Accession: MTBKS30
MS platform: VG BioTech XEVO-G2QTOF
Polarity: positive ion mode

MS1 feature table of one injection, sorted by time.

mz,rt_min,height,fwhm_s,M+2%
513.206,5.67,1.7e2,3,-
343.283,5.67,2.2e2,2,-
307.262,5.67,1.8e2,1,-
188.201,5.67,1.6e2,3,-
646.260,5.67,1.6e2,4,-
567.225,5.68,1.3e2,3,-
545.190,5.68,1.4e2,4,-
188.956,5.69,1.2e2,3,-
557.203,5.70,2.2e2,3,-
333.086,5.70,2.1e2,3,-
157.122,5.70,1.7e2,15,-
646.283,5.70,1.4e2,4,-
539.191,5.70,3.2e2,3,-
572.258,5.70,2.0e2,4,-
182.983,5.70,1.9e2,4,-
171.138,5.70,1.3e2,3,-
491.178,5.71,3.9e2,4,82
565.155,5.71,2.6e2,4,-
463.178,5.71,2.6e2,2,-
704.262,5.71,1.7e2,3,-
637.330,5.72,3.2e2,4,-
544.218,5.72,3.1e2,5,-
618.309,5.72,2.8e2,3,-
539.202,5.72,2.3e2,4,-
595.179,5.72,2.3e2,3,-
572.248,5.72,2.3e2,2,-
186.955,5.72,1.9e2,12,-
224.165,5.72,3.2e2,3,-
130.969,5.72,1.5e2,3,-
525.275,5.72,1.4e2,2,-
609.171,5.72,1.4e2,3,-
603.314,5.73,2.0e2,2,-
157.117,5.73,1.1e2,3,-
549.211,5.74,3.7e2,6,-
184.986,5.74,1.8e2,6,-
493.192,5.74,3.9e2,3,-
549.225,5.74,3.1e2,5,-
169.974,5.74,2.1e2,3,-
325.087,5.74,2.0e2,3,-
190.953,5.74,1.5e2,3,-
139.986,5.75,1.7e2,2,-
209.157,5.75,1.7e2,2,-
639.176,5.75,1.4e2,4,-
90.508,5.75,1.3e2,7,-
483.235,5.75,2.2e2,4,-
607.252,5.75,1.5e2,3,-
128.950,5.76,2.1e2,6,-
143.040,5.76,1.9e2,5,-
606.226,5.76,1.5e2,2,-
548.207,5.76,1.5e2,5,-
543.279,5.76,1.2e2,2,-
112.017,5.76,3.9e2,10,-
153.127,5.76,2.7e2,4,-
154.990,5.76,2.0e2,2,-
209.150,5.76,1.7e2,2,-
239.166,5.76,1.6e2,2,-
395.329,5.76,1.6e2,2,-
621.181,5.76,1.3e2,2,-
157.125,5.76,1.3e2,4,-
89.506,5.76,1.2e2,3,-
224.161,5.77,2.1e2,2,-
149.931,5.77,2.0e2,1,-
169.122,5.77,1.6e2,2,-
504.208,5.77,2.4e2,4,-
483.241,5.78,3.4e2,3,-
130.009,5.78,2.8e2,10,-
169.083,5.78,1.6e2,4,-
625.145,5.78,1.2e2,2,-
579.186,5.78,2.8e2,5,-
600.199,5.78,1.8e2,4,-
182.986,5.78,1.2e2,1,-
431.220,5.79,2.4e2,5,-
504.221,5.79,1.9e2,5,-
614.232,5.79,1.3e2,2,-
694.141,5.79,1.3e2,4,-
547.198,5.79,4.0e2,6,-
635.171,5.79,2.5e2,4,-
130.967,5.79,1.7e2,4,-
169.977,5.80,2.3e2,4,-
649.407,5.82,2.2e2,4,-
155.103,5.82,1.4e2,9,-
749.136,5.85,3.0e2,10,-
648.295,5.85,2.5e2,4,-
623.177,5.85,1.2e2,5,-
493.191,5.87,2.4e2,8,-
465.198,5.87,2.1e2,4,-
704.103,5.87,1.4e2,8,-
581.216,5.87,1.3e2,6,-
1022.400,5.89,4.0e2,5,-
581.203,5.89,2.3e2,5,-
528.220,5.89,2.0e2,8,-
652.210,5.89,1.3e2,8,-
720.154,5.91,2.3e2,7,-
749.118,5.91,2.2e2,10,-
745.142,5.93,2.7e2,7,-
567.214,5.93,1.9e2,5,-
552.218,5.93,1.4e2,8,-
721.116,5.96,1.9e2,5,-
224.164,5.96,1.6e2,9,-
602.299,5.99,2.5e2,4,-
537.218,5.99,1.8e2,5,-
529.196,6.00,2.0e2,3,-
662.270,6.00,2.3e2,3,-
163.035,6.00,1.8e2,4,-
589.210,6.01,1.2e2,3,-
171.989,6.01,1.2e2,2,-
130.007,6.02,3.7e2,6,-
529.182,6.02,1.3e2,3,-
169.123,6.02,1.2e2,8,-
572.260,6.03,3.5e2,4,-
573.246,6.03,2.7e2,2,-
399.343,6.03,1.2e2,3,-
169.977,6.04,2.6e2,14,-
141.982,6.04,1.2e2,3,-
155.068,6.05,2.3e2,5,-
147.118,6.05,1.3e2,3,-
184.984,6.06,2.1e2,1,-
155.072,6.06,2.0e2,5,-
1082.900,6.06,1.4e2,5,-
223.169,6.06,1.2e2,6,-
566.157,6.07,1.9e2,5,-
1082.593,6.07,1.7e2,3,-
156.992,6.07,1.1e2,9,-
563.186,6.07,3.6e2,3,-
563.209,6.07,1.6e2,3,-
133.104,6.07,1.6e2,3,-
111.519,6.10,1.7e2,4,-
154.989,6.10,1.4e2,5,-
130.002,6.10,1.2e2,3,-
622.201,6.10,4.0e2,3,-
169.973,6.10,2.7e2,5,-
777.381,6.10,1.6e2,3,-
111.523,6.10,1.4e2,3,-
183.138,6.10,1.2e2,4,-
143.039,6.11,2.1e2,5,-
110.019,6.11,4.0e2,4,-
184.985,6.11,1.8e2,1,-
634.311,6.11,1.7e2,1,-
135.116,6.11,1.6e2,5,-
153.132,6.11,1.3e2,1,-
509.173,6.12,2.9e2,1,-
102.013,6.12,2.1e2,2,-
131.532,6.12,1.2e2,6,-
224.164,6.12,2.7e2,3,-
188.957,6.12,2.1e2,2,-
484.249,6.12,1.5e2,2,-
149.934,6.12,1.4e2,2,-
610.171,6.12,1.3e2,2,-
130.965,6.13,2.8e2,5,-
94.044,6.13,1.3e2,2,-
223.172,6.13,1.2e2,1,-
147.930,6.13,2.6e2,1,-
1082.332,6.13,1.8e2,0,-
355.105,6.13,1.5e2,1,-
497.232,6.13,1.5e2,2,-
91.503,6.13,1.3e2,2,-
171.147,6.13,1.7e2,5,-
211.129,6.13,1.5e2,2,-
156.988,6.13,1.3e2,4,-
484.228,6.13,2.2e2,2,-
1082.610,6.13,2.0e2,2,-
539.212,6.14,2.7e2,3,-
182.981,6.14,1.3e2,1,-
1263.216,6.14,1.3e2,2,-
153.127,6.14,2.4e2,5,-
1082.740,6.14,2.0e2,1,-
242.280,6.14,1.8e2,2,-
1083.016,6.14,1.7e2,1,-
139.112,6.14,1.4e2,1,-
112.518,6.14,1.3e2,8,-
111.521,6.14,2.4e2,2,-
624.202,6.14,2.2e2,1,-
190.959,6.14,1.7e2,2,-
186.977,6.14,1.2e2,1,-
156.992,6.15,1.2e2,1,-
184.984,6.15,3.1e2,2,-
497.213,6.15,2.6e2,1,-
1082.589,6.15,2.1e2,1,-
169.125,6.16,1.7e2,3,-
188.955,6.16,1.7e2,1,-
553.182,6.16,1.5e2,2,-
242.288,6.16,1.4e2,2,-
225.149,6.16,1.3e2,4,-
625.199,6.16,2.3e2,1,-
560.289,6.16,1.6e2,2,-
483.196,6.16,1.5e2,4,-
1262.883,6.16,1.3e2,1,-
130.050,6.16,2.0e2,1,-
511.189,6.16,1.4e2,2,-
169.084,6.16,1.4e2,2,-
947.291,6.16,1.2e2,2,-
149.931,6.16,1.7e2,6,-
1262.537,6.16,1.5e2,1,-
142.120,6.16,1.2e2,4,-
169.976,6.17,4.2e2,2,-
401.358,6.17,2.3e2,2,-
532.245,6.17,2.3e2,1,-
1082.316,6.17,1.9e2,1,-
199.988,6.17,1.6e2,3,-
634.297,6.17,1.6e2,1,-
400.349,6.18,2.8e2,1,-
441.293,6.18,1.3e2,1,-
515.232,6.18,1.8e2,3,-
186.979,6.18,1.1e2,2,-
532.257,6.19,2.3e2,2,-
135.117,6.19,1.3e2,2,-
143.035,6.19,1.4e2,1,-
188.956,6.19,1.4e2,2,-
171.995,6.19,1.3e2,1,-
197.154,6.19,1.2e2,2,-
497.209,6.19,2.2e2,3,-
295.226,6.19,2.0e2,2,-
130.964,6.19,1.8e2,1,-
1262.862,6.19,1.2e2,3,-
163.037,6.20,2.6e2,3,-
553.190,6.20,1.6e2,3,-
511.216,6.20,1.1e2,1,-
546.238,6.21,1.7e2,1,-
223.987,6.21,2.4e2,4,-
251.137,6.21,1.5e2,2,-
182.986,6.21,1.3e2,1,-
459.315,6.21,1.2e2,1,-
171.142,6.21,1.4e2,1,-
113.017,6.21,1.3e2,3,-
623.193,6.21,1.9e2,1,-
190.956,6.21,1.6e2,4,-
154.992,6.22,1.9e2,2,-
546.232,6.22,1.6e2,2,-
441.301,6.22,1.8e2,1,-
947.776,6.22,1.4e2,2,-
156.989,6.22,1.4e2,6,-
1082.899,6.22,1.2e2,1,-
169.121,6.23,2.2e2,5,-
541.203,6.23,2.1e2,2,-
1083.043,6.23,2.2e2,1,-
182.961,6.23,1.2e2,1,-
171.136,6.23,1.9e2,3,-
295.223,6.24,2.2e2,2,-
639.184,6.24,1.5e2,2,-
185.153,6.24,1.3e2,1,-
111.522,6.24,2.4e2,1,-
182.981,6.24,1.1e2,3,-
224.165,6.25,2.7e2,2,-
91.503,6.25,1.2e2,7,-
676.217,6.25,1.1e2,2,-
186.957,6.25,2.2e2,2,-
112.517,6.25,1.6e2,5,-
128.949,6.26,3.2e2,3,-
130.965,6.26,2.3e2,6,-
239.163,6.26,1.3e2,3,-
133.102,6.26,1.3e2,1,-
1083.155,6.26,2.2e2,1,-
675.254,6.26,1.5e2,2,-
188.954,6.26,1.3e2,4,-
169.122,6.27,2.3e2,4,-
634.292,6.27,1.5e2,1,-
209.152,6.27,1.2e2,3,-
90.505,6.27,2.4e2,3,-
163.039,6.27,2.1e2,4,-
609.172,6.27,1.9e2,3,-
143.038,6.27,1.9e2,5,-
169.972,6.27,1.7e2,3,-
171.991,6.27,1.4e2,3,-
1082.909,6.27,1.3e2,3,-
171.143,6.27,1.3e2,3,-
602.282,6.27,1.3e2,2,-
183.138,6.29,1.2e2,3,-
449.110,6.30,1.7e2,3,-
595.179,6.30,1.7e2,3,-
295.222,6.30,1.4e2,3,-
423.291,6.31,2.4e2,2,-
241.182,6.31,1.2e2,4,-
111.523,6.31,1.3e2,4,-
149.928,6.31,1.4e2,2,-
171.137,6.31,1.3e2,2,-
295.227,6.32,3.0e2,3,-
182.980,6.32,1.2e2,2,-
224.166,6.32,3.1e2,2,-
184.986,6.32,3.0e2,2,-
545.225,6.32,2.9e2,1,-
511.191,6.32,2.4e2,1,-
171.995,6.32,1.9e2,3,-
128.948,6.34,2.0e2,2,-
1083.031,6.34,1.4e2,2,-
572.256,6.34,4.2e2,2,-
1262.684,6.34,1.6e2,1,-
526.210,6.35,1.5e2,2,-
171.150,6.35,1.5e2,2,-
545.212,6.35,2.9e2,2,-
184.984,6.35,2.3e2,8,-
523.193,6.35,1.5e2,4,-
566.156,6.36,2.4e2,2,-
572.265,6.36,2.2e2,3,-
131.534,6.36,1.5e2,2,-
223.991,6.36,1.2e2,4,-
219.174,6.36,3.4e2,3,-
1082.901,6.36,1.4e2,3,-
510.198,6.37,1.6e2,1,-
141.982,6.37,1.4e2,6,-
149.932,6.38,2.0e2,3,-
169.124,6.38,1.6e2,8,-
1082.593,6.38,1.4e2,1,-
467.236,6.38,1.4e2,2,-
295.223,6.38,2.2e2,2,-
544.307,6.38,1.2e2,1,-
112.015,6.39,3.6e2,3,-
1082.749,6.39,1.7e2,3,-
447.217,6.39,1.3e2,1,-
544.290,6.39,2.9e2,4,-
111.520,6.39,2.2e2,2,-
511.180,6.39,1.5e2,2,-
351.190,6.39,1.3e2,2,-
510.172,6.39,1.2e2,1,-
169.975,6.39,2.8e2,1,-
109.100,6.39,2.5e2,2,-
173.119,6.39,2.4e2,1,-
530.212,6.40,1.8e2,1,-
110.017,6.40,1.8e2,2,-
499.222,6.40,1.5e2,2,-
188.956,6.40,1.4e2,2,-
130.050,6.40,1.3e2,2,-
516.254,6.40,3.2e2,2,-
367.191,6.40,2.5e2,3,-
537.188,6.40,2.3e2,2,-
186.979,6.40,1.8e2,3,-
449.104,6.40,1.3e2,2,-
529.206,6.40,2.7e2,4,-
171.995,6.40,1.7e2,1,-
539.211,6.40,1.6e2,1,-
190.955,6.40,1.5e2,3,-
209.151,6.40,1.4e2,1,-
501.268,6.40,1.2e2,3,-
511.196,6.41,3.1e2,3,-
499.227,6.41,1.9e2,2,-
1082.885,6.41,1.5e2,3,-
511.203,6.41,3.7e2,2,-
500.265,6.41,1.8e2,2,-
155.101,6.41,1.5e2,2,-
1082.469,6.41,1.2e2,2,-
521.196,6.42,3.9e2,4,-
466.233,6.42,3.4e2,3,-
528.290,6.42,2.6e2,4,-
580.323,6.42,1.5e2,4,-
505.209,6.42,1.2e2,3,-
674.216,6.43,1.2e2,3,-
742.387,6.44,1.4e2,2,-
481.223,6.44,1.3e2,2,-
227.161,6.44,1.4e2,3,-
90.507,6.44,1.3e2,3,-
155.107,6.44,1.2e2,5,-
153.127,6.44,3.7e2,3,-
594.250,6.44,2.4e2,3,-
111.522,6.44,2.0e2,3,-
532.257,6.44,1.9e2,4,-
139.988,6.47,2.4e2,3,-
295.224,6.47,1.6e2,4,-
143.038,6.47,1.5e2,3,-
555.257,6.47,1.3e2,4,-
156.991,6.48,1.5e2,3,-
536.231,6.48,2.1e2,3,-
560.287,6.48,1.6e2,1,-
449.118,6.48,1.2e2,4,-
443.318,6.48,2.6e2,3,-
590.216,6.48,1.9e2,3,-
169.984,6.48,1.3e2,4,-
408.297,6.48,1.3e2,3,-
425.303,6.49,3.4e2,2,-
530.188,6.49,2.3e2,1,-
554.236,6.49,2.3e2,4,-
1082.750,6.49,1.5e2,1,-
691.370,6.49,2.9e2,2,-
709.397,6.49,2.7e2,2,-
591.209,6.49,1.8e2,2,-
197.153,6.49,1.1e2,1,-
536.247,6.49,3.5e2,2,-
224.159,6.49,1.9e2,2,-
90.507,6.49,1.8e2,1,-
530.197,6.50,2.0e2,2,-
554.244,6.51,2.1e2,1,-
223.171,6.51,1.6e2,2,-
89.504,6.51,1.6e2,2,-
128.951,6.51,2.3e2,2,-
407.295,6.51,2.2e2,2,-
531.187,6.51,1.6e2,2,-
153.126,6.51,2.4e2,4,-
186.956,6.52,2.4e2,2,-
130.007,6.52,3.9e2,17,-
110.020,6.52,3.0e2,5,-
188.959,6.52,2.0e2,4,-
197.151,6.53,1.9e2,1,-
529.200,6.53,1.6e2,1,-
566.213,6.53,1.6e2,1,-
171.148,6.53,1.6e2,2,-
171.990,6.53,1.2e2,6,-
535.235,6.54,2.0e2,1,-
94.045,6.54,1.6e2,3,-
589.202,6.54,2.0e2,2,-
310.196,6.54,1.7e2,2,-
185.154,6.54,1.3e2,4,-
163.035,6.54,2.5e2,1,-
